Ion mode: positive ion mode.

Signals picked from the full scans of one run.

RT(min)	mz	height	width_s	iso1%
10.77	577.296	2.2e1	7	-
10.77	112.520	1.5e1	9	-
10.79	130.968	3.1e1	13	-
10.80	278.225	6.0e1	6	-
10.80	477.294	4.4e1	6	-
10.81	143.960	2.5e1	5	-
10.86	115.966	2.5e1	8	-
10.87	113.015	1.5e1	4	-
10.88	331.143	1.5e1	7	-
10.88	184.987	2.7e1	8	-
10.90	113.019	2.0e1	4	-
10.91	186.963	3.6e1	3	-
10.95	115.970	2.4e1	10	-
10.96	111.981	1.9e1	3	-
10.97	186.963	3.9e1	9	-
10.97	488.260	1.8e1	5	-
10.98	113.968	5.7e1	9	9
10.98	506.270	2.0e1	10	-
11.00	143.968	2.2e1	7	-
11.00	469.251	2.1e1	7	-
11.00	351.159	1.7e1	5	-
11.01	111.986	1.5e1	10	-
11.02	100.511	4.0e1	57	-
11.03	241.893	2.1e1	4	-
11.03	155.002	1.8e1	8	-
11.04	279.229	1.5e1	8	-
11.04	561.187	1.6e1	5	-
11.04	112.968	1.4e1	5	-
11.05	143.962	2.7e1	4	-
11.06	111.520	2.9e1	8	-
11.08	128.957	3.7e1	16	-
11.09	558.178	3.4e1	7	50
11.09	331.136	2.0e1	4	-
11.09	348.147	1.9e1	8	-
11.12	139.993	3.7e1	10	-
11.12	100.508	3.3e1	4	-
11.12	182.980	2.1e1	10	-
11.15	130.972	2.7e1	18	-
11.15	154.996	2.6e1	10	-
11.15	158.968	7.5e1	5	-
11.15	522.352	5.8e1	5	-
11.15	632.197	2.9e1	5	-
11.16	184.985	2.6e1	3	-
11.17	128.952	2.8e1	3	-
11.17	112.520	1.8e1	16	-
11.18	635.204	3.5e1	6	-
11.18	111.522	2.6e1	36	-
11.18	634.206	1.6e1	5	-
11.19	261.229	2.4e1	3	-
11.19	596.309	1.7e1	4	-
11.20	469.236	2.7e1	8	-
11.21	139.988	3.1e1	7	-
11.21	537.312	2.4e1	11	-
11.22	452.245	2.8e1	9	-
11.23	113.966	5.3e1	80	-
11.23	632.216	3.2e1	4	-
11.25	141.960	6.1e1	4	-
11.25	580.290	4.6e1	12	-
11.26	186.960	3.6e1	4	-
11.26	128.955	3.2e1	29	-
11.26	130.968	2.9e1	5	-
11.26	619.263	1.7e1	5	-
11.27	154.999	2.1e1	4	-
11.28	488.259	2.9e1	5	-
11.28	633.216	2.6e1	6	-
11.28	111.982	1.6e1	12	-
11.30	527.237	3.6e1	7	-
11.30	560.380	1.8e1	4	-
11.31	110.020	3.9e1	101	-
11.31	563.190	1.7e1	3	-
11.31	982.546	1.6e1	5	-
11.32	392.187	1.5e1	3	-
11.33	337.280	7.2e1	11	-
11.33	635.219	4.4e1	5	-
11.33	184.990	2.0e1	4	-
11.34	141.962	5.9e1	20	-
11.34	130.969	2.2e1	19	-
11.34	112.962	1.5e1	2	-
11.35	560.393	2.3e1	4	-
11.36	452.252	3.5e1	4	-
11.36	100.014	1.4e1	2	-
11.37	489.263	2.6e1	5	-
11.37	113.017	2.3e1	24	-
11.37	523.301	7.2e1	16	-
11.37	143.963	2.7e1	16	-
11.37	240.102	2.0e1	3	-
11.37	287.638	1.6e1	5	-
11.38	507.277	3.6e1	12	-
11.39	542.332	2.5e1	2	-
11.39	619.266	2.1e1	4	-
11.40	636.220	1.9e1	3	-
11.41	596.322	2.8e1	8	-
11.41	581.279	2.0e1	6	-
11.42	111.520	3.4e1	4	-
11.42	154.983	1.8e1	3	-
11.42	141.003	1.7e1	4	-
11.43	569.241	3.1e1	5	-
11.44	635.217	7.4e1	5	-
11.44	261.227	4.8e1	8	-
11.44	100.508	3.8e1	6	-
11.44	115.967	2.3e1	9	-
11.44	601.274	2.2e1	6	-
11.44	535.225	1.6e1	3	-
11.45	635.207	6.9e1	8	-
11.45	633.201	5.4e1	4	-
11.45	469.244	4.2e1	4	-
11.45	571.256	1.6e1	6	-
11.46	637.214	4.5e1	7	-
11.46	532.358	3.7e1	9	-
11.46	560.387	3.5e1	3	-
11.46	546.363	3.1e1	5	-
11.46	480.301	2.5e1	6	-
11.47	497.322	5.0e1	3	-
11.47	532.351	4.3e1	6	-
11.47	112.520	2.2e1	13	-
11.48	497.314	4.5e1	4	-
11.48	505.268	2.0e1	6	-
11.48	101.073	1.5e1	8	-
11.48	158.965	6.2e1	10	-
11.48	488.266	2.2e1	3	-
11.48	334.254	2.0e1	5	-
11.52	186.962	3.4e1	6	-
11.52	560.194	1.5e1	5	-
11.53	115.965	2.6e1	17	-
11.53	338.286	2.3e1	4	-
11.54	275.201	1.9e1	5	-
11.56	184.988	2.3e1	4	-
11.58	143.960	2.6e1	8	-
11.59	141.964	5.9e1	5	-
11.60	158.964	6.2e1	18	-
11.62	354.276	2.3e1	4	-
11.63	186.959	2.9e1	5	-
11.63	354.284	2.8e1	4	-
11.63	561.183	1.9e1	4	-
11.63	598.304	1.7e1	4	-
11.63	287.634	1.7e1	4	-
11.63	559.162	1.5e1	5	-
11.64	489.265	3.9e1	5	-
11.64	523.310	3.1e1	5	-
11.64	527.233	1.6e1	4	-
11.64	101.073	1.4e1	5	-
11.64	412.213	2.4e1	3	-
11.64	527.247	2.0e1	6	-
11.64	280.241	1.9e1	4	-
11.64	112.522	1.5e1	2	-
11.64	309.215	1.5e1	4	-
11.65	507.280	5.9e1	10	-
11.65	529.251	2.8e1	4	-
11.65	560.190	1.6e1	6	-
11.66	532.358	2.9e1	6	-
11.67	139.990	4.4e1	25	-
11.69	560.179	2.0e1	4	-
11.70	141.966	7.6e1	4	-
11.71	537.311	4.9e1	7	-
11.71	597.307	4.2e1	5	-
11.71	117.960	1.6e1	8	-
11.72	130.971	2.4e1	5	-
11.74	579.296	7.6e1	7	-
11.74	143.962	3.0e1	5	-
11.74	580.291	2.7e1	10	-
11.74	633.206	1.9e1	4	-
11.75	261.231	2.7e1	4	-
11.75	338.277	1.9e1	4	-
11.75	497.350	1.6e1	6	-
11.75	111.522	3.5e1	35	-
11.76	145.958	1.6e1	7	-
11.77	115.968	2.9e1	15	-
11.78	522.288	5.7e1	5	-
11.79	130.964	2.4e1	4	-
11.79	140.997	2.1e1	6	-
11.79	598.313	2.0e1	8	-
11.79	165.991	1.7e1	5	-
11.81	143.962	3.3e1	7	-
11.83	130.969	2.1e1	4	-
11.84	572.443	3.0e1	7	-
11.85	597.309	6.5e1	5	-
11.85	182.975	2.9e1	5	-
11.86	579.304	4.1e1	4	43
11.86	653.225	1.5e1	6	-
11.88	184.988	3.6e1	16	-
11.88	130.973	2.0e1	5	-
11.90	141.965	7.0e1	9	-
11.90	445.317	5.7e1	6	-
11.91	158.965	5.8e1	16	-
11.91	291.258	4.9e1	3	-
11.91	402.294	3.1e1	4	-
11.91	441.368	2.8e1	7	-
11.92	455.394	1.4e1	6	-
11.92	423.342	5.1e1	11	-
11.92	367.332	1.9e1	5	-
11.92	529.412	1.5e1	7	-
11.93	498.399	3.4e1	3	-
11.95	454.376	6.4e1	7	-
11.95	115.967	2.9e1	6	-
11.95	455.363	2.5e1	5	-
11.95	393.323	1.9e1	7	-
11.96	141.001	2.1e1	5	-
11.97	415.226	2.4e1	8	-
11.97	349.301	2.3e1	4	-
11.97	112.519	2.2e1	27	-
11.97	533.363	1.4e1	7	-
11.97	433.242	5.1e1	13	-
11.97	533.383	1.8e1	6	-
11.97	145.962	1.6e1	10	-
11.98	143.959	3.3e1	6	-
11.99	468.395	4.2e1	10	-
11.99	291.258	4.1e1	3	-
11.99	381.345	2.7e1	6	-
12.00	467.369	2.4e1	5	-
12.00	327.259	1.7e1	2	-
12.00	111.980	1.6e1	5	-
12.01	349.297	3.4e1	4	-
12.01	113.016	2.7e1	17	-
12.02	367.326	2.3e1	7	-
12.03	262.150	2.2e1	4	-
12.03	350.322	2.0e1	6	-
12.04	433.239	7.3e1	5	-
12.04	322.301	2.2e1	3	-
12.05	261.228	3.3e1	9	-
12.05	471.254	2.2e1	2	-
12.05	616.482	2.2e1	5	-
12.06	425.375	2.4e1	8	-
12.06	489.159	1.9e1	5	-
12.07	455.311	2.5e1	6	-
12.07	555.410	1.6e1	3	-
12.08	305.271	1.9e1	7	-
12.08	130.971	1.5e1	3	-
12.08	184.990	3.7e1	8	-
12.09	381.341	3.6e1	8	-
12.09	438.384	2.5e1	4	-
12.09	327.255	2.4e1	7	-
12.09	511.392	2.3e1	3	-
12.10	415.312	5.0e1	13	-
12.10	467.369	3.9e1	7	-
12.10	529.411	2.2e1	3	-
12.10	241.893	2.0e1	4	-
12.11	512.428	3.1e1	6	-
12.11	459.339	3.0e1	2	-
12.12	489.348	5.8e1	8	-
12.12	313.246	5.6e1	5	-
12.12	393.327	3.1e1	15	-
12.13	423.340	7.2e1	4	-
12.13	468.392	6.6e1	9	-
12.13	291.258	6.6e1	5	-
12.13	523.364	3.7e1	5	-
12.13	579.293	2.8e1	3	-
12.13	292.270	1.7e1	5	-
12.14	115.967	2.7e1	9	-
12.14	322.304	2.3e1	5	-
12.14	112.516	2.2e1	5	-
12.14	337.286	1.7e1	7	-
12.14	154.980	1.6e1	5	-
12.15	110.020	4.3e1	40	-
12.15	416.319	1.9e1	15	-
12.16	140.993	2.4e1	7	-
12.17	371.284	4.8e1	16	26
12.17	532.402	1.4e1	4	-
12.18	130.970	2.0e1	5	-
12.19	186.970	3.7e1	7	-
12.19	579.308	2.6e1	7	-
12.19	161.100	1.4e1	3	-
12.19	278.184	1.7e1	6	-
12.20	394.357	3.7e1	4	-
12.21	139.990	5.5e1	39	-
12.21	182.972	3.0e1	5	-
12.22	349.300	5.6e1	7	-
12.22	455.297	5.1e1	8	-
12.23	184.987	3.7e1	7	-
12.23	262.154	3.2e1	4	-
12.23	112.521	2.1e1	4	-
12.23	223.996	1.5e1	6	-
12.24	161.097	1.8e1	5	-
12.27	111.522	3.9e1	14	-
12.27	128.955	2.4e1	27	-
12.27	117.960	1.5e1	6	-
12.28	335.271	4.5e1	4	-
12.30	112.517	2.8e1	10	-
12.30	415.224	1.6e1	4	-
12.30	305.269	1.6e1	3	-
12.31	371.287	3.1e1	5	-
12.31	394.356	2.5e1	7	-
12.34	327.262	1.5e1	6	-
12.35	113.017	2.5e1	12	-
12.35	241.890	2.6e1	4	-
12.37	115.968	3.4e1	7	-
12.40	556.448	2.8e1	3	-
12.41	433.244	2.2e1	4	-
12.42	100.011	1.4e1	11	-
12.43	137.965	1.4e1	10	-
12.46	139.989	5.6e1	6	-
12.46	182.970	2.9e1	6	-
12.47	101.071	1.6e1	31	-
12.48	241.890	2.6e1	14	-
12.49	243.892	1.9e1	4	-
12.49	130.970	1.7e1	4	-
12.50	140.995	2.7e1	8	-
12.50	394.349	1.4e1	7	-
12.52	556.444	2.9e1	2	35
12.52	115.966	2.9e1	5	-
12.53	473.360	2.7e1	6	-
12.53	145.959	1.8e1	8	-
12.54	223.986	1.5e1	6	-
12.56	335.262	3.8e1	7	-
12.56	113.019	2.4e1	5	-
12.56	100.015	1.6e1	3	-
12.57	182.968	3.4e1	7	-
12.57	143.965	3.8e1	7	-
12.57	496.420	2.2e1	4	-
12.58	165.993	1.7e1	7	-
12.59	184.989	4.2e1	9	-
12.59	523.362	2.9e1	9	-
12.60	512.423	4.1e1	16	-
12.60	243.887	2.3e1	7	-
12.63	429.321	4.2e1	5	-
12.63	517.378	2.5e1	4	-
12.67	113.968	4.1e1	3	-
12.67	140.996	3.4e1	10	-
12.67	149.026	2.6e1	11	-
12.67	474.354	1.7e1	5	-
12.68	468.397	4.4e1	13	-
12.68	158.960	3.6e1	4	-
12.68	335.263	2.6e1	6	-
12.68	100.013	2.1e1	22	-
12.68	182.975	3.9e1	5	-
12.69	141.970	6.3e1	5	-
12.69	110.019	3.7e1	64	-
12.69	145.960	1.5e1	4	-
12.70	363.310	1.6e1	3	-
12.72	363.310	1.6e1	3	-
12.72	137.967	1.5e1	5	-
12.74	243.893	2.4e1	6	-
12.74	158.963	4.0e1	16	-
12.74	438.386	1.8e1	9	-
12.75	407.341	3.2e1	7	-
12.76	141.962	6.1e1	4	-
12.77	429.323	6.5e1	13	28
12.77	424.368	3.1e1	10	-
12.78	429.329	6.7e1	7	-
12.78	128.957	1.6e1	4	-
12.79	363.317	3.1e1	5	-
12.79	512.414	2.6e1	6	-
12.80	182.970	2.9e1	4	-
12.81	113.966	3.7e1	24	-
12.81	408.368	2.9e1	5	-
12.82	223.994	1.9e1	7	-
12.82	430.329	1.5e1	5	-
12.83	142.994	1.5e1	4	-
12.85	101.073	1.7e1	8	-
12.85	407.341	2.7e1	8	-
12.86	363.315	3.4e1	4	-
12.86	186.983	2.6e1	4	-
12.86	165.992	2.0e1	4	-
12.87	143.962	4.8e1	14	-
12.88	394.357	2.1e1	8	-
12.88	154.968	1.7e1	9	-
12.89	138.979	1.6e1	6	-
12.90	509.296	2.3e1	3	-
12.90	145.961	2.0e1	5	-
12.90	111.520	4.5e1	3	-
12.90	142.988	1.5e1	3	-
12.91	111.522	4.3e1	37	-
12.91	182.973	4.1e1	5	-
12.92	452.409	1.9e1	4	-
12.93	243.886	3.0e1	9	-
12.93	335.265	2.4e1	7	-
12.94	491.290	1.5e1	8	-
12.95	385.298	5.0e1	11	-
12.95	512.419	1.5e1	3	-
12.96	408.370	4.1e1	9	-
12.97	111.522	4.9e1	13	-
12.97	468.406	1.4e1	11	-
12.98	158.965	3.0e1	9	-
12.98	394.353	1.8e1	3	-
13.00	184.990	5.1e1	9	-
13.00	165.990	1.9e1	9	-
13.02	115.967	3.4e1	28	-
13.03	338.281	3.3e1	3	-
13.03	241.890	2.8e1	16	-
13.03	112.516	2.4e1	5	-
13.06	364.342	3.0e1	8	-
13.06	510.318	1.8e1	5	-
13.07	243.888	3.4e1	6	-
13.07	223.991	1.8e1	6	-
13.07	491.170	1.8e1	5	-
13.07	531.404	2.3e1	6	-
13.08	158.969	3.5e1	7	-
13.08	113.964	3.1e1	4	-
13.08	145.961	2.5e1	5	-
13.08	142.990	2.0e1	3	-
13.08	873.544	1.5e1	4	-
13.09	417.241	3.8e1	3	27
13.10	125.965	1.4e1	3	-
13.12	338.286	6.0e1	12	-
13.12	140.993	3.1e1	4	-
13.12	509.299	2.7e1	13	-
13.14	113.017	3.1e1	43	-
13.14	457.245	2.0e1	4	-
13.15	435.253	3.8e1	6	-
13.15	182.968	2.8e1	9	-
13.16	143.962	5.3e1	22	-
